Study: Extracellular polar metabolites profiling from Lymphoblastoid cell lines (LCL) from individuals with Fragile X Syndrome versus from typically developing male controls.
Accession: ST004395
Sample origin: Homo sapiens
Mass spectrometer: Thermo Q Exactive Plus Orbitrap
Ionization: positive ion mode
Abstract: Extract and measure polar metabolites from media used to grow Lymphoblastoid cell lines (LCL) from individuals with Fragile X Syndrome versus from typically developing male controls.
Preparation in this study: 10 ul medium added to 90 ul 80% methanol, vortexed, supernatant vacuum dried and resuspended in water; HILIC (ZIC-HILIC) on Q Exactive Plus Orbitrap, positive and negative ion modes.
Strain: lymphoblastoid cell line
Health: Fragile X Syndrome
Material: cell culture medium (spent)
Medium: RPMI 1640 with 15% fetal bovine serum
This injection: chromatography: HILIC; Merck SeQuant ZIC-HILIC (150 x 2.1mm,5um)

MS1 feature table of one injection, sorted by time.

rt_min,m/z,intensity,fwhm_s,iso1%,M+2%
2.22,408.194,7.5e4,6,-,-
2.22,243.206,4.8e4,9,-,-
2.22,368.227,4.4e4,6,-,-
2.22,313.175,3.5e4,13,-,-
2.24,494.141,3.3e5,9,19,-
2.24,373.061,2.2e5,7,-,-
2.24,691.186,2.0e5,6,-,-
2.24,251.185,2.0e5,9,-,-
2.24,258.279,1.9e5,9,-,-
2.24,189.069,1.8e5,7,-,-
2.24,184.073,1.4e5,19,-,-
2.24,342.248,1.2e5,11,-,-
2.24,325.221,1.2e5,7,-,-
2.24,426.269,9.7e4,6,-,-
2.24,95.086,8.6e4,39,-,-
2.24,386.274,7.5e4,9,-,-
2.24,115.075,6.3e4,10,-,-
2.24,185.201,5.9e4,26,-,-
2.24,111.044,5.7e4,27,-,-
2.24,163.112,5.6e4,52,-,-
2.24,502.498,5.5e4,7,-,-
2.24,178.118,4.7e4,9,-,-
2.26,281.195,2.8e5,7,-,-
2.26,352.232,2.2e5,9,-,-
2.26,518.320,1.8e5,10,-,-
2.26,510.355,1.7e5,10,-,-
2.26,216.196,1.4e5,9,-,-
2.26,583.253,1.3e5,7,-,-
2.26,101.060,1.1e5,23,-,-
2.26,334.294,1.1e5,10,-,-
2.26,538.163,1.1e5,7,-,-
2.26,306.191,1.0e5,6,-,-
2.26,480.344,9.0e4,7,-,-
2.26,212.118,7.5e4,71,-,-
2.26,416.284,6.6e4,13,-,-
2.26,173.165,6.4e4,17,-,-
2.26,665.206,4.9e4,9,-,-
2.26,289.118,4.8e4,6,-,-
2.26,182.092,3.8e4,13,-,-
2.29,258.242,3.7e5,10,19,-
2.29,288.253,3.4e5,10,14,26
2.29,353.047,1.9e5,7,-,-
2.29,564.358,1.9e5,7,-,-
2.29,372.258,1.6e5,7,-,-
2.29,237.169,1.5e5,10,-,-
2.29,316.265,1.2e5,9,-,-
2.29,608.385,9.4e4,7,-,-
2.29,482.323,8.0e4,13,-,-
2.29,214.180,7.8e4,33,-,-
2.29,272.106,6.3e4,9,-,-
2.29,224.128,4.3e4,6,-,-
2.31,520.332,2.6e5,9,-,-
2.31,272.258,2.5e5,12,-,-
2.31,91.054,2.3e5,11,-,-
2.31,328.233,2.2e5,9,-,-
2.31,77.281,2.1e5,9,-,-
2.31,311.205,1.8e5,7,-,-
2.31,274.273,1.5e5,9,-,-
2.31,177.102,1.4e5,9,-,-
2.31,136.076,1.0e5,20,-,-
2.31,231.149,1.0e5,17,-,-
2.31,371.326,9.9e4,7,-,-
2.31,306.091,9.7e4,7,-,-
2.31,169.097,7.8e4,79,-,-
2.31,482.360,7.6e4,7,-,-
2.31,257.128,7.3e4,7,-,-
2.31,213.159,6.1e4,14,-,-
2.31,113.110,4.3e4,10,-,-
2.31,191.128,4.0e4,9,-,-
2.34,230.248,2.1e5,10,-,-
2.34,353.090,1.8e5,12,-,-
2.34,347.082,1.8e5,7,-,-
2.34,358.243,1.0e5,7,-,-
2.34,354.184,1.0e5,7,-,-
2.34,468.308,9.0e4,7,-,-
2.34,198.185,7.5e4,16,-,-
2.34,333.187,5.0e4,6,-,-
2.36,333.144,2.1e5,9,-,-
2.36,304.248,1.6e5,9,-,-
2.36,274.094,1.5e5,14,-,-
2.36,289.248,1.4e5,6,-,-
2.36,289.162,8.1e4,6,-,-
2.36,686.229,7.7e4,10,-,-
2.36,287.080,6.7e4,12,-,-
2.36,312.237,6.3e4,7,-,-
2.36,185.165,5.1e4,12,-,-
2.36,100.087,4.5e4,90,-,-
2.36,585.269,4.1e4,6,-,-
2.36,146.081,4.0e4,17,-,-
2.38,495.378,3.5e5,9,44,-
2.38,432.310,2.4e5,7,-,-
2.38,414.299,2.4e5,9,-,-
2.38,297.190,1.8e5,7,-,-
2.38,450.320,1.6e5,7,-,-
2.38,314.217,1.5e5,9,-,-
2.38,371.227,1.3e5,6,-,-
2.38,240.232,7.8e4,7,-,-
2.38,727.398,6.9e4,6,-,-
2.38,211.144,5.8e4,13,-,-
2.38,268.211,5.7e4,6,-,-
2.38,295.226,4.2e4,10,-,-
2.41,343.295,3.6e5,9,22,-
2.41,318.227,1.2e5,6,-,-
2.41,152.107,6.3e4,7,-,-
2.41,348.274,5.8e4,6,-,-
2.41,236.128,5.2e4,9,-,-
2.41,205.097,4.9e4,7,-,-
2.41,161.096,4.2e4,115,-,-
2.43,327.201,2.7e5,7,-,-
2.43,212.164,2.3e5,7,-,-
2.43,229.154,2.3e5,6,-,-
2.43,533.325,1.4e5,6,-,-
2.43,321.101,1.3e5,6,-,-
2.43,230.175,1.1e5,9,-,-
2.43,279.116,7.3e4,23,-,-
2.43,119.090,5.7e4,70,-,-
2.43,315.133,4.6e4,9,-,-
2.43,313.175,4.5e4,20,-,-
2.46,162.091,2.7e5,7,-,-
2.46,163.075,2.5e5,7,-,-
2.46,306.264,1.9e5,7,-,-
2.46,403.425,1.0e5,12,-,-
2.46,305.157,9.8e4,7,-,-
2.46,103.076,7.5e4,22,-,-
2.46,299.139,4.5e4,9,-,-
2.46,206.154,3.6e4,36,-,-
2.48,862.277,2.3e5,6,-,-
2.48,325.121,1.9e5,6,-,-
2.48,256.175,1.9e5,4,-,-
2.48,133.086,1.9e5,10,-,-
2.48,907.335,1.7e5,6,-,-
2.48,89.060,1.4e5,42,-,-
2.48,271.165,1.4e5,6,-,-
2.48,192.159,1.3e5,7,-,-
2.48,198.149,1.3e5,7,-,-
2.48,516.216,1.2e5,4,-,-
2.48,453.342,7.9e4,6,-,-
2.48,255.159,7.8e4,6,-,-
2.48,237.148,7.6e4,6,-,-
2.48,330.263,5.1e4,6,-,-
2.48,156.102,4.7e4,96,-,-
2.48,285.200,4.7e4,6,-,-
2.48,261.121,4.0e4,7,-,-
2.51,288.217,2.0e5,6,-,-
2.51,261.130,1.3e5,6,-,-
2.51,232.108,1.2e5,12,-,-
2.51,120.102,9.3e4,35,-,-
2.51,326.378,8.7e4,25,-,-
2.51,163.123,6.4e4,7,-,-
2.51,87.100,5.5e4,45,-,-
2.51,218.211,5.4e4,10,-,-
2.51,167.118,5.1e4,135,-,-
2.51,188.129,5.1e4,54,-,-
2.51,174.112,5.1e4,90,-,-
2.51,184.169,4.3e4,33,-,-
2.51,182.117,3.6e4,19,-,-
2.51,207.124,3.2e4,15,-,-
2.53,258.079,9.7e4,13,-,-
2.53,307.086,5.5e4,16,-,-
2.53,231.206,5.4e4,6,-,-
2.53,208.097,5.0e4,29,-,-
2.53,141.983,4.7e4,79,-,-
2.53,141.077,4.2e4,54,-,-
2.55,217.104,1.1e5,16,-,-
2.55,274.201,1.1e5,13,-,-
2.55,159.092,9.0e4,29,-,-
2.55,185.128,4.4e4,47,-,-
2.55,169.072,4.2e4,71,-,-
2.58,194.081,3.8e5,31,-,-
2.58,242.284,1.2e5,20,-,-
2.58,76.040,9.0e4,25,-,-
2.58,107.071,3.5e4,19,-,-
2.58,121.040,3.4e4,17,-,-
2.60,237.134,3.7e4,20,-,-
2.60,113.111,3.6e4,16,-,-
2.60,194.905,3.4e4,17,-,-
2.63,144.048,1.3e5,12,-,-
2.63,240.180,1.0e5,23,-,-
2.63,196.126,1.0e5,16,-,-
2.63,360.362,8.5e4,22,-,-
2.63,165.077,5.8e4,54,-,-
2.63,83.086,4.9e4,54,-,-
2.63,145.108,4.3e4,31,-,-
2.63,114.104,3.9e4,10,-,-
2.63,436.341,3.2e4,17,-,-
2.65,311.080,4.8e4,13,-,-
2.65,153.066,4.6e4,76,-,-
2.65,116.082,4.2e4,39,-,-
2.65,157.994,3.6e4,15,-,-
2.65,124.043,3.4e4,10,-,-
2.65,152.118,3.2e4,19,-,-
2.65,186.185,2.6e4,7,-,-
2.68,107.967,8.5e4,52,-,-
2.68,173.071,5.6e4,12,-,-
2.68,173.128,5.3e4,17,-,-
2.68,201.196,4.5e4,102,-,-
2.68,177.077,3.5e4,44,-,-
2.70,127.039,2.5e5,13,-,-
2.70,142.050,1.2e5,13,-,-
2.70,234.918,4.9e4,28,-,-
